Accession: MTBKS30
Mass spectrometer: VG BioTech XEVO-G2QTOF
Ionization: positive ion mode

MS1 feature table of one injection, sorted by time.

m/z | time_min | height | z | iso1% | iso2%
163.041 | 10.88 | 1.9e2 | - | - | -
182.959 | 10.88 | 1.4e2 | - | - | -
547.368 | 10.89 | 3.3e2 | - | - | -
422.387 | 10.89 | 2.9e2 | - | - | -
265.258 | 10.89 | 2.6e2 | - | - | -
465.374 | 10.89 | 2.5e2 | - | - | -
591.400 | 10.89 | 2.5e2 | - | - | -
299.259 | 10.89 | 2.5e2 | - | - | -
121.063 | 10.89 | 1.5e2 | - | - | -
614.494 | 10.89 | 1.3e2 | - | - | -
459.315 | 10.90 | 5.0e2 | - | - | -
547.358 | 10.90 | 3.9e2 | - | - | -
608.274 | 10.90 | 3.0e2 | - | - | -
223.988 | 10.90 | 2.9e2 | - | - | -
723.465 | 10.90 | 1.7e2 | 1 | 35 | -
151.095 | 10.90 | 1.6e2 | - | - | -
109.101 | 10.90 | 1.6e2 | - | - | -
177.055 | 10.90 | 1.5e2 | - | - | -
592.381 | 10.90 | 1.3e2 | - | - | -
110.020 | 10.91 | 6.7e2 | - | - | -
333.295 | 10.91 | 2.9e2 | - | - | -
89.507 | 10.91 | 2.1e2 | - | - | -
155.106 | 10.91 | 1.6e2 | - | - | -
90.507 | 10.91 | 1.6e2 | - | - | -
285.278 | 10.91 | 1.4e2 | - | - | -
519.368 | 10.91 | 1.4e2 | - | - | -
746.573 | 10.91 | 1.3e2 | - | - | -
335.199 | 10.91 | 1.3e2 | - | - | -
301.032 | 10.91 | 1.3e2 | - | - | -
253.218 | 10.91 | 1.3e2 | - | - | -
213.222 | 10.91 | 1.2e2 | - | - | -
639.173 | 10.91 | 1.2e2 | - | - | -
352.317 | 10.91 | 4.8e2 | - | - | -
438.378 | 10.91 | 4.0e2 | - | - | -
411.217 | 10.91 | 2.9e2 | - | - | -
279.224 | 10.91 | 2.7e2 | - | - | -
679.440 | 10.91 | 2.3e2 | - | - | -
227.199 | 10.91 | 2.3e2 | - | - | -
518.360 | 10.91 | 2.0e2 | - | - | -
241.215 | 10.91 | 1.8e2 | - | - | -
137.131 | 10.91 | 1.8e2 | - | - | -
182.984 | 10.91 | 1.7e2 | - | - | -
378.359 | 10.91 | 1.4e2 | - | - | -
135.079 | 10.91 | 1.3e2 | - | - | -
352.328 | 10.92 | 5.5e2 | - | - | -
249.257 | 10.92 | 5.2e2 | 1 | 21 | -
421.345 | 10.92 | 4.0e2 | - | - | -
679.460 | 10.92 | 2.2e2 | - | - | -
394.357 | 10.92 | 1.9e2 | - | - | -
140.107 | 10.92 | 1.6e2 | - | - | -
510.434 | 10.92 | 1.5e2 | - | - | -
416.280 | 10.92 | 1.4e2 | - | - | -
473.312 | 10.92 | 1.2e2 | - | - | -
333.301 | 10.94 | 4.9e2 | - | - | -
415.282 | 10.94 | 4.5e2 | - | - | -
609.272 | 10.94 | 4.1e2 | - | - | -
279.235 | 10.94 | 3.5e2 | - | - | -
373.252 | 10.94 | 2.6e2 | - | - | -
635.408 | 10.94 | 2.5e2 | - | - | -
269.246 | 10.94 | 2.2e2 | - | - | -
509.408 | 10.94 | 1.9e2 | - | - | -
195.121 | 10.94 | 1.7e2 | - | - | -
111.115 | 10.94 | 1.7e2 | - | - | -
449.107 | 10.94 | 1.3e2 | - | - | -
158.154 | 10.94 | 1.3e2 | - | - | -
321.210 | 10.94 | 1.2e2 | - | - | -
125.095 | 10.94 | 1.1e2 | - | - | -
570.461 | 10.95 | 2.7e2 | - | - | -
254.154 | 10.95 | 2.3e2 | - | - | -
433.142 | 10.95 | 2.0e2 | - | - | -
353.323 | 10.95 | 1.9e2 | - | - | -
483.405 | 10.95 | 1.4e2 | - | - | -
149.024 | 10.96 | 5.2e2 | - | - | -
503.334 | 10.96 | 4.9e2 | - | - | -
321.218 | 10.96 | 2.5e2 | - | - | -
547.350 | 10.96 | 2.1e2 | - | - | -
391.288 | 10.96 | 1.8e2 | - | - | -
460.321 | 10.96 | 1.6e2 | - | - | -
504.352 | 10.96 | 1.5e2 | - | - | -
88.075 | 10.96 | 1.3e2 | - | - | -
459.304 | 10.97 | 6.3e2 | - | - | -
421.355 | 10.97 | 3.6e2 | 1 | 46 | -
459.323 | 10.97 | 3.0e2 | - | - | -
614.477 | 10.97 | 2.5e2 | - | - | -
279.158 | 10.97 | 1.9e2 | - | - | -
268.085 | 10.98 | 3.2e2 | - | - | -
187.127 | 10.98 | 2.5e2 | - | - | -
293.213 | 10.98 | 2.4e2 | - | - | -
295.220 | 10.98 | 1.9e2 | - | - | -
711.388 | 10.98 | 1.4e2 | - | - | -
549.186 | 10.98 | 1.3e2 | - | - | -
111.520 | 11.01 | 1.7e2 | - | - | -
211.168 | 11.01 | 1.3e2 | - | - | -
171.148 | 11.03 | 5.4e2 | - | - | -
136.020 | 11.03 | 2.9e2 | - | - | -
339.333 | 11.03 | 2.9e2 | - | - | -
200.162 | 11.03 | 2.2e2 | - | - | -
170.095 | 11.03 | 2.1e2 | - | - | -
184.135 | 11.03 | 2.0e2 | - | - | -
184.985 | 11.03 | 1.6e2 | - | - | -
